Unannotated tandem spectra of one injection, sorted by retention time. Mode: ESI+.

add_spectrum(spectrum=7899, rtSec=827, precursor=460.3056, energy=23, mz_values=[358.069,323.903,316.033,287.064,65.910,50.029], intensity_values=[936,930,1000,896,881,909])

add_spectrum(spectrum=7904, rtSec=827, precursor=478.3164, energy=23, mz_values=[449.374,448.422,279.026,251.215,202.066,85.937,78.984,64.963], intensity_values=[561,574,625,636,1000,662,742,551])

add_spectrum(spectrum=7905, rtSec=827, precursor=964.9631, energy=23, mz_values=[737.673,662.775,638.654,601.710,427.471,334.851,113.907,102.128], intensity_values=[38,36,38,37,34,34,33,1000])

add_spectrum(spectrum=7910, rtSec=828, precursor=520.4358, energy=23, mz_values=[508.972,241.159,185.973,174.034,143.016,113.142,99.986,82.052], intensity_values=[870,1000,936,832,950,851,874,894])

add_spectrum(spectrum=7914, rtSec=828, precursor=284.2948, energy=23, mz_values=[284.295], intensity_values=[1000])

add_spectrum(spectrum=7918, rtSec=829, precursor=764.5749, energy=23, mz_values=[663.455,607.389,575.509,102.128], intensity_values=[146,104,58,1000])

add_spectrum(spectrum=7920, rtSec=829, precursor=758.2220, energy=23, mz_values=[758.223,745.996,624.369,504.106,503.107,455.435,429.089,415.037,389.340,359.029,355.070,341.018,299.062,295.103,281.051,250.178,239.095,225.043,221.084,202.948,184.073,167.056,149.045,117.918,104.097,91.057], intensity_values=[46,41,41,42,593,37,569,405,72,367,356,90,1000,94,258,45,207,97,172,37,76,136,76,43,39,39])

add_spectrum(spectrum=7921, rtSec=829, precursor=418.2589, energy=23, mz_values=[418.256,403.801,342.331,271.885,121.952,93.864,67.005], intensity_values=[1000,653,668,681,707,653,747])

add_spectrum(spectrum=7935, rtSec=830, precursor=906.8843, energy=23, mz_values=[742.340,633.576,619.604,607.557,607.403,605.548,565.556,563.542,551.539,544.044,469.436,449.369,429.089,384.841,359.030,358.203,355.070,293.839,247.202,221.084,202.089,102.128], intensity_values=[126,221,632,258,126,297,1000,196,219,104,135,102,201,105,152,118,331,102,120,151,198,259])

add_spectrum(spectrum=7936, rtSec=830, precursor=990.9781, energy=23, mz_values=[973.869,846.979,810.634,763.673,754.050,726.462,671.390,604.543,586.698,553.022,338.871,327.827,304.192,301.348,244.253,187.215,155.025], intensity_values=[998,889,913,890,859,839,937,899,951,810,929,793,832,904,808,1000,798])

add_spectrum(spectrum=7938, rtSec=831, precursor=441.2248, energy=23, mz_values=[441.294,441.225,441.191], intensity_values=[89,1000,51])

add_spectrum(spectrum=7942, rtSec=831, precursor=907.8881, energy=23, mz_values=[734.259,666.864,625.511,620.607,619.602,607.564,606.552,570.445,566.560,565.555,563.541,402.384,355.070,256.114,239.095,202.089,178.116,102.128], intensity_values=[229,308,301,1000,344,303,407,255,682,391,346,283,317,263,267,425,234,536])

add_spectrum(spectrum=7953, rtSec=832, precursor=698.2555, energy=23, mz_values=[605.759,509.456,481.425,468.007,369.122,356.422,295.102,239.095,230.805,230.283,225.044,221.084,201.772,177.874,102.128], intensity_values=[236,421,335,188,602,195,298,393,187,216,189,287,196,206,1000])

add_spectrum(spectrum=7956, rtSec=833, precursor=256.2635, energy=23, mz_values=[256.263,256.186], intensity_values=[1000,7])

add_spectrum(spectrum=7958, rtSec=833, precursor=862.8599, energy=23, mz_values=[862.858,617.535,606.617,578.587,565.626,514.385,311.294,283.262], intensity_values=[1000,5,15,23,6,6,16,5])

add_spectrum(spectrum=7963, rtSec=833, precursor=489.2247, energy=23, mz_values=[489.225,433.251,418.995,400.984,377.680,377.189,346.422,325.062,219.924,144.079,96.112,74.943,74.028], intensity_values=[1000,25,11,12,9,21,10,10,10,9,10,9,11])

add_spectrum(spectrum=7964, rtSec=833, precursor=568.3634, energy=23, mz_values=[524.159,500.941,483.272,426.333,419.447,361.923,293.006,138.000,133.913,97.022,93.093,62.010], intensity_values=[589,602,1000,606,624,576,543,572,569,548,471,511])

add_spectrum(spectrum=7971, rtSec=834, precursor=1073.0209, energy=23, mz_values=[550.995,521.300,401.251,211.877], intensity_values=[919,1000,834,881])

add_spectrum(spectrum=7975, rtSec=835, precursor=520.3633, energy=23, mz_values=[440.929,202.066,200.096,116.085,100.107,73.999], intensity_values=[670,1000,646,548,566,517])

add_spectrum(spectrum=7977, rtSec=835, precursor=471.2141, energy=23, mz_values=[471.214,332.183,237.133,99.993,68.008], intensity_values=[1000,37,51,31,30])

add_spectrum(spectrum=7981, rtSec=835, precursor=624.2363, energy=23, mz_values=[621.599,385.331,384.260,295.103,239.095,221.085,156.954], intensity_values=[739,651,642,788,584,1000,546])

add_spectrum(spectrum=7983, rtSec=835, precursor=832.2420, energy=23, mz_values=[756.388,503.108,429.089,415.036,359.028,355.070,299.062,281.052,239.094,221.084,218.857,169.874,149.046,119.140], intensity_values=[70,76,173,167,98,1000,326,117,67,165,78,65,70,69])

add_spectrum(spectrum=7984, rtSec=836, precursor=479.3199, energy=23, mz_values=[385.776,174.054,135.105], intensity_values=[885,1000,842])

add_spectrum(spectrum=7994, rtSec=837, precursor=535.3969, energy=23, mz_values=[535.396,417.350,415.036,407.994,299.062,281.051,252.808,71.033,69.034], intensity_values=[1000,11,13,11,17,13,13,12,15])

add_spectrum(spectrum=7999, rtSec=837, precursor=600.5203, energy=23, mz_values=[487.903,438.013,414.314,371.413,202.066,133.086,91.083], intensity_values=[710,617,667,675,1000,962,698])

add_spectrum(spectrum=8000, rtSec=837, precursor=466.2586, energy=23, mz_values=[336.825,287.598,203.699,122.477,98.265,88.359,84.137,81.786,81.294,51.175], intensity_values=[900,908,837,847,854,978,1000,858,931,895])

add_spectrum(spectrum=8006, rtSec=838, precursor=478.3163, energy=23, mz_values=[473.303,417.673,384.198,352.916,317.691,315.966,268.247,140.897,101.079,100.125], intensity_values=[989,920,842,1000,989,817,798,871,810,759])

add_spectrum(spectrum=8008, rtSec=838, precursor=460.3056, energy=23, mz_values=[394.764,154.896,127.970,90.106,85.886], intensity_values=[789,1000,795,962,771])

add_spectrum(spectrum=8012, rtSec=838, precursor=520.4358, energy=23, mz_values=[388.194,300.060,140.066,87.122,83.037], intensity_values=[1000,720,826,746,667])

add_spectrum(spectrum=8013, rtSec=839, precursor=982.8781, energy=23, mz_values=[982.887,968.831,925.054,852.710,819.082,760.196,559.142,538.479,454.399,152.070,121.994,118.146], intensity_values=[1000,318,378,311,315,384,430,370,375,310,373,360])

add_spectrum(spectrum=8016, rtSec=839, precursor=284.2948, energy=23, mz_values=[284.295], intensity_values=[1000])

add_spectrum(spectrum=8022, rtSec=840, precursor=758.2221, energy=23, mz_values=[758.220,664.216,633.706,540.775,503.107,475.002,465.320,429.088,415.036,365.907,359.029,355.070,346.300,341.020,302.977,300.061,299.062,295.103,281.050,239.095,225.043,221.085,184.073,167.056,149.045], intensity_values=[62,34,34,32,517,38,31,538,355,31,405,321,34,68,30,43,1000,39,250,188,76,93,48,103,90])

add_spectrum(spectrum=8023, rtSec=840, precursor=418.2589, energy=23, mz_values=[335.197,173.900,156.139,124.003,91.963,85.966,79.102], intensity_values=[843,867,910,965,843,859,1000])

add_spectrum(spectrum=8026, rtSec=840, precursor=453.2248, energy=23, mz_values=[453.224,297.372,223.012,207.023,155.143,154.809,148.079,127.112,81.070,61.947,57.070], intensity_values=[1000,32,37,39,42,36,41,39,65,36,73])

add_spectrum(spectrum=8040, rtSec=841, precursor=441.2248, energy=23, mz_values=[441.224,267.805], intensity_values=[1000,5])

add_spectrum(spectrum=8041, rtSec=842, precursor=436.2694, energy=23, mz_values=[319.865,188.186,142.840,91.039,52.027], intensity_values=[954,991,1000,998,954])

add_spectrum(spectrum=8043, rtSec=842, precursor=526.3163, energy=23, mz_values=[467.920,441.225,405.921,341.751,336.279,327.202,326.295,183.954,174.006,107.967,65.090,64.085], intensity_values=[302,1000,315,264,282,603,332,256,277,525,274,270])

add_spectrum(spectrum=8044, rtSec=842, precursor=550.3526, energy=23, mz_values=[356.663,339.141,319.718,256.081,152.199,96.936,65.990,65.914], intensity_values=[1000,871,895,861,877,823,852,792])

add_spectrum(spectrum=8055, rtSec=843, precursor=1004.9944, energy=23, mz_values=[550.431,532.133,280.877,221.064,202.089,156.819,122.861], intensity_values=[543,570,575,531,1000,537,531])

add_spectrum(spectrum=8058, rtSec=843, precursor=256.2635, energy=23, mz_values=[256.263], intensity_values=[1000])

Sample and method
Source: Homo sapiens
Instrument: Thermo Orbitrap Exploris 240
Material: cultured fibroblast cells
Strain: HFF-hTERT fibroblasts
Treatment: HCMV infection (TB40/E-GFP)
Time: 72 hours post infection
Sample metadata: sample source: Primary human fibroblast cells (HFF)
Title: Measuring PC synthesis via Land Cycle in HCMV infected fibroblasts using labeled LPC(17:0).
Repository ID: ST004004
